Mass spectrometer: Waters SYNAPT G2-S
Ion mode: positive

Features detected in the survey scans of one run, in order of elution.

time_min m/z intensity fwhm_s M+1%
6.11 133.064 1.7e3 53 -
6.11 117.070 1.4e3 58 -
6.11 235.168 1.4e3 61 -
6.11 285.183 1.3e3 37 -
6.11 461.139 1.2e3 29 -
6.11 152.985 9.4e2 44 -
6.19 421.181 2.4e3 41 -
6.19 399.198 2.2e3 20 -
6.19 107.049 1.7e3 25 -
6.19 161.096 1.3e3 66 -
6.19 301.072 6.7e2 54 -
6.25 131.085 2.1e3 66 -
6.25 397.144 2.0e3 20 -
6.25 194.117 1.7e3 34 -
6.25 195.137 1.7e3 58 -
6.25 118.065 1.5e3 78 -
6.25 147.079 1.3e3 58 -
6.25 405.152 1.3e3 32 -
6.25 163.111 1.2e3 49 -
6.25 311.142 1.2e3 32 -
6.25 165.069 1.1e3 58 -
6.25 141.018 1.1e3 29 -
6.25 472.156 1.0e3 29 -
6.25 339.175 9.0e2 34 -
6.25 196.975 8.0e2 29 -
6.25 155.086 7.3e2 37 -
6.31 232.996 2.1e3 25 -
6.31 427.191 2.0e3 46 -
6.31 355.133 1.7e3 25 -
6.31 214.985 1.3e3 49 -
6.31 189.127 9.5e2 83 -
6.31 141.069 9.4e2 86 -
6.31 307.151 8.4e2 37 -
6.39 203.069 2.3e3 49 -
6.39 399.161 1.5e3 41 -
6.39 339.142 1.1e3 20 -
6.39 215.142 9.2e2 78 -
6.45 409.181 2.4e3 25 -
6.45 229.158 2.3e3 25 -
6.45 135.116 2.2e3 75 -
6.45 389.191 2.1e3 24 -
6.45 205.121 2.1e3 49 -
6.45 363.176 1.8e3 63 -
6.45 461.175 1.7e3 37 -
6.45 353.192 1.4e3 49 -
6.45 273.183 1.3e3 70 -
6.45 367.171 1.2e3 21 -
6.45 249.146 1.1e3 46 -
6.45 185.131 1.1e3 53 -
6.45 379.171 1.0e3 49 -
6.45 183.116 7.6e2 33 -
6.53 275.161 2.3e3 54 -
6.53 293.171 2.2e3 49 -
6.53 303.155 2.1e3 29 -
6.53 277.214 2.0e3 17 -
6.53 274.143 1.8e3 41 -
6.53 425.176 1.6e3 37 -
6.53 297.182 1.4e3 37 -
6.53 333.203 1.2e3 74 -
6.53 509.232 1.1e3 61 -
6.59 128.062 2.2e3 58 -
6.59 289.215 2.1e3 34 -
6.59 138.054 2.1e3 25 -
6.59 153.127 1.9e3 24 -
6.59 319.225 1.7e3 41 -
6.59 511.247 1.6e3 62 -
6.59 129.069 1.6e3 53 -
6.59 245.152 1.5e3 63 -
6.59 397.253 1.1e3 34 -
6.59 203.142 1.1e3 75 -
6.59 333.165 9.3e2 58 -
6.59 165.127 8.4e2 29 -
6.67 151.074 2.3e3 33 -
6.67 291.156 2.2e3 29 -
6.67 459.162 2.1e3 46 -
6.67 475.187 2.1e3 33 -
6.67 302.219 2.1e3 20 -
6.67 477.244 2.0e3 34 -
6.67 107.085 1.8e3 75 -
6.67 405.185 1.5e3 36 -
6.67 237.184 1.5e3 25 -
6.67 221.153 1.5e3 66 -
6.67 385.182 1.4e3 21 -
6.67 384.271 1.4e3 25 -
6.67 351.211 1.4e3 49 -
6.67 353.229 1.0e3 29 -
6.67 363.215 5.8e2 32 -
6.73 263.161 2.4e3 49 -
6.73 395.202 2.1e3 41 -
6.73 175.111 1.9e3 49 -
6.73 175.148 1.6e3 24 -
6.73 157.101 1.5e3 61 -
6.73 215.105 1.3e3 29 -
6.73 377.193 1.3e3 71 -
6.73 549.335 1.2e3 29 -
6.73 401.214 1.2e3 29 -
6.73 143.085 1.0e3 66 -
6.73 414.266 7.8e2 71 -
6.73 309.166 7.1e2 57 -
6.73 166.084 6.9e2 69 -
6.79 173.132 2.3e3 75 -
6.79 213.163 2.1e3 25 -
6.79 109.101 2.0e3 75 -
6.79 231.173 1.9e3 20 -
6.79 199.147 1.7e3 51 -
6.79 285.182 1.5e3 24 -
6.79 379.207 1.4e3 46 -
6.79 169.102 1.3e3 37 -
6.79 589.294 1.1e3 41 -
6.79 171.116 1.1e3 61 -
6.87 140.068 2.4e3 77 -
6.87 475.153 2.2e3 58 -
6.87 149.132 2.1e3 32 -
6.87 325.197 1.7e3 13 -
6.87 463.189 1.6e3 46 -
6.87 547.320 1.4e3 20 -
6.87 551.348 1.0e3 17 -
6.87 243.210 8.4e2 41 -
6.87 144.992 6.9e2 54 -
6.93 193.121 2.3e3 29 -
6.93 519.252 2.3e3 17 -
6.93 239.161 1.9e3 29 -
6.93 309.204 1.6e3 25 -
6.93 371.180 1.3e3 17 -
6.93 409.217 1.3e3 66 -
6.93 347.182 1.2e3 51 -
6.93 194.117 1.1e3 133 -
6.93 651.366 9.4e2 20 -
6.93 423.199 8.4e2 46 -
6.93 265.140 6.6e2 20 -
6.93 512.252 6.1e2 24 -
7.01 163.147 2.4e3 34 -
7.01 301.140 2.2e3 32 -
7.01 523.246 1.6e3 13 -
7.01 217.121 1.6e3 86 -
7.01 432.308 1.4e3 25 -
7.01 251.162 1.4e3 29 -
7.01 141.018 1.3e3 25 -
7.01 275.126 1.3e3 20 -
7.01 339.267 1.3e3 24 -
7.01 533.341 1.2e3 25 -
7.01 215.179 1.0e3 49 -
7.07 443.220 2.3e3 29 -
7.07 609.361 8.9e2 20 -
7.15 485.179 2.2e3 29 -
7.15 526.260 8.7e2 20 -
7.15 315.157 5.2e2 37 -
7.21 301.074 2.4e3 17 -
7.21 279.092 1.8e3 86 -
7.21 263.124 1.6e3 42 -
7.21 319.224 1.5e3 20 -
7.21 343.171 6.0e2 25 -
7.21 275.199 5.9e2 42 -
7.27 383.166 2.1e3 20 -
7.27 515.272 2.0e3 20 -
7.27 533.308 1.9e3 24 -
7.27 277.214 8.2e2 33 -
7.27 491.222 6.5e2 17 -
7.27 487.195 5.0e2 15 -
7.27 273.143 4.9e2 25 -
7.27 345.167 4.9e2 28 -
7.27 295.135 4.4e2 20 -
7.27 335.219 4.3e2 53 -
7.27 441.243 3.7e2 37 -
7.35 271.187 2.1e3 13 -
7.35 495.253 1.8e3 20 -
7.35 483.252 6.2e2 28 -
7.35 341.171 5.9e2 28 -
7.35 187.126 4.6e2 44 -
7.35 149.095 4.4e2 45 -
7.35 112.966 3.6e2 81 -
7.35 531.253 3.4e2 25 -
7.41 218.087 7.7e2 32 -
7.41 337.198 7.4e2 37 -
7.41 513.204 6.9e2 17 -
7.41 355.186 6.6e2 28 -
7.41 339.156 6.4e2 28 -
7.41 295.187 3.3e2 76 -
7.49 405.223 2.3e3 25 -
7.49 209.152 5.2e2 20 -
7.54 323.181 2.1e3 17 -
7.54 179.106 2.0e3 25 -
7.54 421.180 1.9e3 17 -
7.54 493.272 1.7e3 28 -
7.54 491.258 1.6e3 20 -
7.54 493.234 6.8e2 32 -
7.54 414.269 6.4e2 40 -
7.54 523.251 2.9e2 25 -
7.54 130.050 2.9e2 20 -
7.62 317.135 1.8e3 15 -
7.62 330.174 1.4e3 12 -
7.62 277.177 7.4e2 36 -
7.62 361.234 4.0e2 64 -
7.62 197.916 2.8e2 32 -
7.68 367.207 1.1e3 33 -
7.68 311.126 5.5e2 48 -
7.68 497.271 5.2e2 36 -
7.68 156.890 3.6e2 44 -
7.68 220.934 3.6e2 56 -
7.68 257.150 3.4e2 40 -
7.74 329.228 2.4e3 16 -
7.74 443.199 2.2e3 12 -
7.74 100.957 1.9e3 133 -
7.74 293.171 1.6e3 20 -
7.74 455.161 5.8e2 16 -
7.82 191.179 2.1e3 20 -
7.82 237.184 9.8e2 28 -
7.82 304.299 7.7e2 16 -
7.82 301.076 6.3e2 35 -
7.82 280.190 6.1e2 28 -
7.82 288.920 5.1e2 68 -
7.82 305.206 4.1e2 36 -
7.88 115.964 1.5e3 158 -
7.88 141.983 1.4e3 162 -
7.88 117.959 6.2e2 105 -
7.88 323.216 3.1e2 31 -
7.88 268.298 3.0e2 25 -
7.88 174.089 2.8e2 81 -
7.88 280.095 2.0e2 36 -
7.88 132.056 1.8e2 32 -
7.96 239.161 1.6e3 12 -
7.96 285.202 9.1e2 16 -
7.96 337.232 8.7e2 21 -
7.96 381.222 2.7e2 28 -
8.01 351.211 1.1e3 23 -
8.01 253.140 1.0e3 20 -
8.01 385.176 7.4e2 28 -
8.01 102.954 3.3e2 84 -
8.01 365.228 2.3e2 28 -
8.09 299.180 5.7e2 48 -
8.09 175.131 5.6e2 25 -
8.09 291.190 5.5e2 36 -
8.09 663.332 4.8e2 16 -
8.09 317.119 2.1e2 48 -
8.15 436.343 1.1e3 25 -
8.15 286.308 1.1e3 25 -
8.21 124.964 1.2e3 76 -
8.21 325.196 9.2e2 33 -
8.21 284.328 6.7e2 16 -
8.21 163.097 2.2e2 33 -
8.29 321.201 1.4e3 20 -
8.29 283.186 6.0e2 23 -
8.29 329.205 5.9e2 43 -
8.29 149.023 5.1e2 20 -
8.34 343.223 7.7e2 25 -
8.34 329.209 6.8e2 44 -
8.34 126.959 5.1e2 84 -
8.34 167.986 2.0e2 53 -
8.42 249.181 1.4e3 33 -
8.42 293.208 7.3e2 32 -
8.42 100.510 4.4e2 108 -
8.42 400.375 2.6e2 23 -
8.42 278.899 2.0e2 28 -
8.42 325.231 1.5e2 36 -
8.48 263.197 1.4e3 25 -
8.48 165.990 4.3e2 89 -
8.56 163.075 1.1e3 20 -
8.56 379.243 5.5e2 28 -
8.56 323.182 2.5e2 28 -
8.62 395.238 1.7e3 25 -
8.62 625.023 1.3e3 15 -
8.62 311.197 5.2e2 20 -
8.62 156.042 5.2e2 56 -
8.62 326.378 2.8e2 28 -
8.68 517.331 1.3e3 23 -
8.68 561.359 1.1e3 20 -
8.68 605.384 9.7e2 15 -
8.68 353.229 7.9e2 23 -
8.68 271.151 7.2e2 28 -
8.68 508.383 5.6e2 32 -
8.68 300.884 4.5e2 88 -
8.68 226.159 3.4e2 40 -
8.68 132.055 2.6e2 52 -
8.75 351.153 7.7e2 13 -
8.75 520.313 5.6e2 20 -
8.81 277.212 1.6e3 28 25
8.81 319.222 6.7e2 32 -
8.81 187.124 6.2e2 53 -
8.89 550.429 1.2e3 28 44
8.89 349.233 6.3e2 25 -
8.89 383.180 5.7e2 32 -
8.89 322.865 4.1e2 68 -
8.89 244.843 3.2e2 28 -
8.89 660.798 2.3e2 25 -
8.95 429.315 2.4e3 20 -
8.95 327.249 2.3e3 17 -
8.95 473.341 1.6e3 12 -
8.95 343.220 8.7e2 25 -
8.95 321.238 8.6e2 60 -
8.95 295.186 6.0e2 20 -
9.03 291.228 1.9e3 25 -
9.03 345.237 1.0e3 23 -
9.03 347.196 8.6e2 12 -
9.03 271.153 6.3e2 48 -
9.03 329.188 4.5e2 84 -
9.03 289.212 3.4e2 15 -
9.03 311.124 3.4e2 64 -
9.03 361.238 3.0e2 36 -
9.03 572.412 3.0e2 17 -
9.03 174.090 2.6e2 40 -
9.09 363.247 1.4e3 12 -
9.09 536.161 6.2e2 28 -
9.09 350.265 5.4e2 20 -
9.09 541.115 5.0e2 15 -
9.09 537.163 3.9e2 36 -
9.09 375.211 3.1e2 73 -
9.09 118.065 2.8e2 45 -
9.09 259.091 2.6e2 61 -
9.15 619.434 8.2e2 15 -
9.15 226.157 4.8e2 76 -
9.15 760.816 4.8e2 48 -
9.15 304.296 2.7e2 53 -
9.23 531.382 2.1e3 16 -
9.23 677.472 7.8e2 16 -
9.23 242.846 6.5e2 56 -
9.23 622.465 5.5e2 28 -
9.23 303.228 4.5e2 28 -
9.23 193.131 4.4e2 209 -
9.23 167.079 3.9e2 84 -
9.23 221.114 3.6e2 136 -
9.23 191.103 3.3e2 40 -
9.23 308.205 3.1e2 76 -
9.23 222.906 3.1e2 41 -
9.23 237.108 1.9e2 25 -
9.28 305.243 1.7e3 25 25
9.28 374.301 1.7e3 16 -
9.28 827.701 7.8e2 16 -
9.28 185.113 7.0e2 115 -
9.28 377.324 6.8e2 20 -
9.28 307.222 6.2e2 33 -
9.28 195.120 5.0e2 61 -
9.28 838.831 3.4e2 111 -
9.28 633.452 3.3e2 16 -
9.28 251.044 3.2e2 31 -
9.28 317.206 3.2e2 40 -
9.28 151.096 3.1e2 23 -
9.28 369.256 2.7e2 36 -
9.28 592.809 2.4e2 112 -
9.28 184.979 2.1e2 41 -
9.36 187.125 1.1e3 128 -
9.36 320.862 8.4e2 73 -
9.36 200.862 6.4e2 35 -
9.36 362.300 5.1e2 33 -
9.36 349.183 4.2e2 28 -
9.36 634.871 4.1e2 80 -
9.36 329.243 4.0e2 25 -
9.36 422.879 3.6e2 80 -
9.36 327.175 3.1e2 41 -
9.36 262.110 2.9e2 23 -
9.36 305.205 2.7e2 44 -
9.36 156.079 2.6e2 25 -
9.36 192.137 2.5e2 61 -
9.36 155.154 2.5e2 52 -
9.36 817.710 2.5e2 40 -
9.36 134.071 2.4e2 60 -
9.36 243.941 1.9e2 31 -
9.42 261.108 1.9e3 273 17
9.42 171.148 1.6e3 108 -
9.42 257.135 1.2e3 273 -
9.42 360.241 1.2e3 92 -
9.42 199.180 1.2e3 96 -
9.42 174.127 1.1e3 127 -
9.42 841.717 1.1e3 23 -
9.42 236.165 8.5e2 92 -
9.42 289.153 6.9e2 48 -
9.42 457.347 6.9e2 15 -
9.42 114.066 6.3e2 61 -
9.42 128.953 5.7e2 52 -
9.42 351.249 5.1e2 80 -
9.42 333.275 4.4e2 20 -
9.42 373.216 3.7e2 112 -
9.42 368.871 3.6e2 48 -
9.42 207.096 3.2e2 32 -
9.42 231.122 2.8e2 56 -
9.42 133.076 2.8e2 33 -
9.42 410.855 2.7e2 33 -
9.42 399.249 2.7e2 43 -
9.42 329.156 2.4e2 40 -
9.42 338.339 2.4e2 56 -
9.50 373.231 2.0e3 12 -
9.50 383.275 1.7e3 12 -
9.50 327.228 1.5e3 20 -
9.50 179.063 1.4e3 175 -
9.50 352.895 1.1e3 59 -
9.50 242.924 9.6e2 48 -
9.50 315.176 8.5e2 144 -
9.50 233.077 8.1e2 88 -
9.50 331.207 7.4e2 206 -
9.50 566.884 6.5e2 127 -
9.50 388.849 5.8e2 48 -
9.50 371.252 5.2e2 23 -
9.50 137.070 4.5e2 64 -
9.50 136.021 3.9e2 114 -
9.50 354.893 3.9e2 53 -
9.50 456.834 3.9e2 41 -
9.50 436.856 3.6e2 44 -
9.50 138.054 3.5e2 68 -
9.50 291.191 3.1e2 71 -
9.50 136.048 3.0e2 84 -
9.50 289.175 3.0e2 72 -
